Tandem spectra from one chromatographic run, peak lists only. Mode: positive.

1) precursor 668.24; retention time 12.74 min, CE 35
231.06  13, 248.86  10, 344.92  7, 356.92  4, 363.01  14, 374.95  14, 380.93  8, 392.92  44, 410.67  100, 542.12  4, 542.83  9

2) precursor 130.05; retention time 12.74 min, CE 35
83.88  36, 129.84  100

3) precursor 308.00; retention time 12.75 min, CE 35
178.86  4, 201.87  15, 207.96  6, 208.97  7, 243.90  59, 244.97  10, 265.81  44, 279.95  100, 290.18  12, 307.93  91

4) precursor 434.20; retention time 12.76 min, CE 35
144.84  8, 147.01  6, 162.87  14, 201.00  16, 216.94  10, 219.05  17, 240.94  11, 254.90  46, 258.88  47, 276.81  18, 284.84  59, 294.89  100, 302.01  6

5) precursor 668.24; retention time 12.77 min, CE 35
212.98  4, 230.94  20, 248.91  12, 345.03  6, 356.89  5, 362.99  16, 374.90  15, 380.81  11, 392.82  52, 410.12  17, 410.77  100, 542.64  14

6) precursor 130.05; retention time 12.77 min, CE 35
83.83  37, 129.85  100

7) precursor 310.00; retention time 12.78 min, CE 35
113.91  5, 201.93  5, 203.81  7, 243.96  22, 245.28  6, 245.93  30, 247.03  6, 267.90  37, 281.87  100, 292.00  9, 301.08  4, 310.00  81

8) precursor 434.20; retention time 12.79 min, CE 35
144.94  8, 146.92  6, 162.86  12, 201.05  17, 216.88  9, 218.90  16, 240.86  10, 254.95  46, 258.93  44, 276.86  14, 284.98  56, 294.92  100, 302.14  6, 416.86  4

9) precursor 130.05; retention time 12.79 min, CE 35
83.77  33, 129.83  100

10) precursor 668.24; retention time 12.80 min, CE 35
230.91  15, 248.85  9, 345.04  5, 356.94  4, 362.94  11, 374.81  12, 380.86  7, 392.78  43, 410.72  100, 542.60  10

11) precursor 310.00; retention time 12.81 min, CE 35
113.93  5, 201.88  5, 203.77  9, 243.94  19, 245.08  4, 245.95  32, 247.07  5, 267.87  45, 281.92  100, 292.06  9, 301.07  6, 309.95  81

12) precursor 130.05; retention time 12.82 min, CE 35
83.78  37, 129.84  100

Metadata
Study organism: Solanum lycopersicum
Mass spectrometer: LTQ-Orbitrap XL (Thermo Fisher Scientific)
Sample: isolate: KTP001; organism: Solanum lycopersicum; tissue: fruit; dev stage: stage 4 fruit
Title: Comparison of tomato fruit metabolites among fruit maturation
